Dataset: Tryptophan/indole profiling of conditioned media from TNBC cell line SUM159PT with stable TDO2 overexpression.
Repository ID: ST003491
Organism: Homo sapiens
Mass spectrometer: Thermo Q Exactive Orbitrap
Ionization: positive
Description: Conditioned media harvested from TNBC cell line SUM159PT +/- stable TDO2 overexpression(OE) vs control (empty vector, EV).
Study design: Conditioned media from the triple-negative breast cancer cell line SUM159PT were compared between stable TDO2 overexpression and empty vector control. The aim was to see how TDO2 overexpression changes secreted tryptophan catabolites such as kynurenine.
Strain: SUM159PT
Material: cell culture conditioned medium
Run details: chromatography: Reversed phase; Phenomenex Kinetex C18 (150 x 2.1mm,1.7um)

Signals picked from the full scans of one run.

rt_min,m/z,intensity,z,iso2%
4.44,142.991,2.6e4,-,-
4.44,202.029,2.5e4,-,-
4.44,138.980,2.2e4,-,-
4.44,89.940,2.0e4,-,-
4.45,122.547,3.4e5,-,-
4.45,123.049,4.0e4,-,-
4.45,158.968,2.9e4,-,-
4.45,226.954,2.5e4,-,-
4.45,131.970,2.2e4,-,-
4.45,141.964,2.2e4,-,-
4.45,238.927,2.1e4,-,-
4.45,166.981,2.0e4,-,-
4.45,111.080,1.9e4,-,-
4.46,113.960,8.6e4,-,-
4.46,113.968,7.2e4,-,-
4.46,182.993,4.3e4,-,-
4.46,100.932,4.1e4,-,-
4.46,127.075,4.0e4,-,-
4.46,172.996,3.8e4,-,-
4.46,101.011,2.4e4,-,-
4.46,96.515,2.3e4,-,-
4.46,128.107,2.2e4,-,-
4.46,242.982,2.0e4,-,-
4.46,227.200,2.0e4,-,-
4.46,192.032,1.9e4,-,-
4.46,189.980,1.8e4,-,-
4.46,116.962,1.7e4,-,-
4.46,155.070,1.7e4,-,-
4.47,129.091,2.1e4,-,-
4.47,104.512,2.1e4,-,-
4.49,115.964,3.1e5,-,-
4.49,122.071,1.7e4,-,-
4.50,177.980,2.6e4,-,-
4.50,165.091,1.9e4,-,-
4.50,101.012,2.4e4,-,-
4.50,160.969,2.4e4,-,-
4.50,99.515,2.2e4,-,-
4.50,89.940,1.7e4,-,-
4.51,90.008,7.1e4,-,-
4.51,226.975,2.5e4,-,-
4.51,104.107,2.4e4,-,-
4.51,85.040,2.4e4,-,-
4.51,97.065,2.2e4,-,-
4.51,158.118,2.1e4,-,-
4.51,112.087,2.0e4,-,-
4.51,127.979,1.8e4,-,-
4.52,122.547,4.2e5,-,-
4.52,131.533,1.1e5,-,-
4.52,130.533,1.0e5,-,-
4.53,87.004,3.0e5,-,-
4.53,127.075,4.6e4,-,-
4.53,127.087,2.5e4,-,-
4.53,158.968,2.1e4,-,-
4.53,86.506,1.8e4,-,-
4.54,110.017,5.0e4,-,-
4.54,150.027,1.7e4,-,-
4.54,122.060,1.7e4,-,-
4.54,118.032,1.6e4,-,-
4.54,139.050,8.6e4,-,-
4.54,151.937,5.0e4,-,-
4.54,154.985,3.4e4,-,-
4.54,166.943,1.7e4,-,-
4.55,331.915,1.7e4,-,-
4.55,90.091,1.4e4,-,-
4.56,108.517,1.2e5,-,-
4.56,141.964,2.4e4,-,-
4.56,138.066,1.9e4,-,-
4.56,155.070,1.8e4,-,-
4.56,81.014,1.7e4,-,-
4.56,215.983,2.1e4,-,-
4.56,189.980,2.0e4,-,-
4.58,115.964,2.9e5,-,-
4.58,90.008,5.5e4,-,-
4.58,108.958,4.6e4,-,-
4.58,215.979,4.0e4,-,-
4.58,182.993,3.6e4,-,-
4.58,181.993,3.0e4,-,-
4.58,173.001,2.5e4,-,-
4.58,133.101,2.4e4,-,-
4.58,228.986,2.4e4,-,-
4.58,227.011,2.3e4,-,-
4.58,259.894,2.2e4,-,-
4.58,295.896,1.9e4,-,-
4.58,113.096,1.8e4,-,-
4.58,89.940,1.8e4,-,-
4.59,85.084,1.9e4,-,-
4.59,122.071,1.8e4,-,-
4.59,131.970,1.6e4,-,-
4.59,78.999,2.3e4,-,-
4.60,113.968,4.8e4,-,-
4.60,110.024,4.2e4,-,-
4.61,139.050,9.5e4,-,-
4.61,118.942,5.7e4,-,-
4.61,90.948,4.1e4,-,-
4.61,141.953,2.3e4,-,-
4.61,104.107,1.9e4,-,-
4.61,163.965,1.9e4,-,-
4.61,228.232,1.8e4,-,-
4.61,145.954,1.8e4,-,-
4.61,103.095,1.5e4,-,-
4.61,127.075,4.4e4,-,-
4.61,112.520,3.0e4,-,-
4.62,90.008,6.0e4,-,-
4.62,208.943,2.6e4,-,-
4.62,141.964,2.3e4,-,-
4.62,115.095,2.0e4,-,-
4.62,142.097,1.8e4,-,-
4.62,214.003,1.8e4,-,-
4.63,116.524,2.6e4,-,-
4.63,101.528,2.9e4,-,-
4.65,127.075,5.1e4,-,-
4.65,136.953,3.4e4,-,-
4.65,141.953,2.6e4,-,-
4.65,174.957,1.8e4,-,-
4.65,165.091,1.7e4,-,-
4.65,122.071,1.6e4,-,-
4.65,97.028,1.6e4,-,-
4.65,137.060,1.6e4,-,-
4.66,122.547,4.6e5,-,-
4.66,139.050,1.1e5,-,-
4.66,160.972,4.6e4,-,-
4.66,132.531,4.3e4,-,-
4.66,103.131,2.8e4,-,-
4.66,114.558,2.4e4,-,-
4.66,242.982,2.0e4,-,-
4.66,156.102,1.9e4,-,-
4.66,136.022,1.7e4,-,-
4.66,118.065,1.5e4,-,-
4.66,104.034,1.4e4,-,-
4.68,269.210,1.8e4,-,-
4.69,115.964,2.3e5,-,-
4.69,139.050,9.5e4,-,-
4.69,138.066,2.0e4,-,-
4.69,183.101,1.9e4,-,-
4.69,143.034,1.7e4,-,-
4.69,118.033,1.6e4,-,-
4.69,303.058,2.3e4,-,-
4.69,124.041,2.3e4,-,-
4.69,142.097,2.2e4,-,-
4.69,101.012,2.1e4,-,-
4.69,227.011,1.7e4,-,-
4.69,129.952,1.6e4,-,-
4.69,120.015,1.5e4,-,-
4.69,166.943,1.4e4,-,-
4.70,82.022,2.6e4,-,-
4.70,112.087,2.1e4,-,-
4.70,83.022,2.1e4,-,-
4.70,78.999,2.0e4,-,-
4.70,91.524,1.9e4,-,-
4.70,179.990,1.6e4,-,-
4.71,111.023,2.3e4,-,-
4.71,199.996,1.7e4,-,-
4.72,114.558,1.8e4,-,-
4.72,177.980,1.8e4,-,-
4.74,124.041,2.2e4,-,-
4.74,303.883,1.8e4,-,-
4.74,170.977,1.8e4,-,-
4.74,192.990,1.6e4,-,-
4.74,133.061,1.5e4,-,-
4.75,137.060,1.7e4,-,-
4.75,215.979,2.6e4,-,-
4.75,185.023,2.1e4,-,-
4.75,142.097,1.9e4,-,-
4.76,226.954,1.8e4,-,-
4.77,90.008,4.1e4,-,-
4.77,149.966,1.9e4,-,-
4.77,97.028,1.8e4,-,-
4.77,112.087,1.7e4,-,-
4.77,103.095,1.6e4,-,-
4.78,147.113,1.5e4,-,-
4.79,139.050,1.1e5,-,-
4.79,113.960,5.6e4,-,-
4.79,154.997,3.1e4,-,-
4.79,205.086,1.9e4,-,-
4.79,181.014,1.9e4,-,-
4.79,267.901,1.8e4,-,-
4.79,252.174,1.6e4,-,-
4.79,149.060,1.4e4,-,-
4.80,181.993,1.8e4,-,-
4.80,169.960,1.7e4,-,-
4.80,193.122,1.6e4,-,-
4.80,89.940,1.4e4,-,-
4.80,127.075,4.8e4,-,-
4.80,132.531,2.1e4,-,-
4.80,182.993,2.1e4,-,-
4.80,215.980,2.0e4,-,-
4.80,140.011,2.0e4,-,-
4.80,101.012,2.0e4,-,-
4.80,187.133,1.7e4,-,-
4.80,156.102,1.6e4,-,-
4.83,88.525,1.9e4,-,-
4.83,91.524,1.9e4,-,-
4.83,97.008,1.2e4,-,-
4.85,113.960,3.8e4,-,-
4.85,83.063,2.5e4,-,-
4.85,187.126,2.2e4,-,-
4.85,113.096,1.8e4,-,-
4.85,104.034,1.7e4,-,-
4.85,208.944,1.7e4,-,-
4.85,158.955,1.6e4,-,-
4.85,165.994,1.5e4,-,-
4.85,93.070,1.5e4,-,-
4.85,145.929,1.5e4,-,-
4.85,107.085,1.4e4,-,-
4.86,110.017,3.9e4,-,-
4.86,154.985,3.1e4,-,-
4.86,158.968,1.6e4,-,-
4.86,83.049,1.4e4,-,-
4.86,117.102,1.5e4,-,-
4.86,159.101,1.2e4,-,-
4.88,81.014,1.7e4,-,-
4.89,90.008,3.3e4,-,-
4.89,122.071,1.8e4,-,-
4.89,249.970,1.8e4,-,-
4.89,137.060,1.6e4,-,-
4.89,149.966,1.5e4,-,-
4.91,90.008,3.7e4,-,-
4.91,182.993,2.1e4,-,-
4.91,212.003,1.9e4,-,-
4.91,227.011,1.6e4,-,-
4.91,228.986,1.6e4,-,-
4.91,141.964,1.5e4,-,-
4.91,102.037,1.5e4,-,-
4.91,100.112,1.3e4,-,-
4.92,139.050,1.2e5,-,-
4.92,127.075,4.4e4,-,-
4.92,125.529,2.5e4,-,-
4.92,99.092,1.9e4,-,-
4.92,160.969,1.4e4,-,-
4.92,129.102,1.4e4,-,-
4.92,132.531,2.3e4,-,-
4.92,215.980,1.9e4,-,-
4.92,116.053,1.9e4,-,-
4.92,165.091,1.7e4,-,-
4.92,114.961,1.4e4,-,-
4.92,169.960,1.3e4,-,-
4.93,97.028,1.7e4,-,-
4.94,89.008,2.6e4,-,-
4.94,110.017,2.5e4,-,-
4.94,215.983,1.7e4,-,-
4.95,122.547,4.8e5,-,-
4.95,104.034,1.5e4,-,-
4.96,159.102,1.4e4,-,-
4.97,114.558,2.9e4,-,-
4.97,140.011,1.7e4,-,-
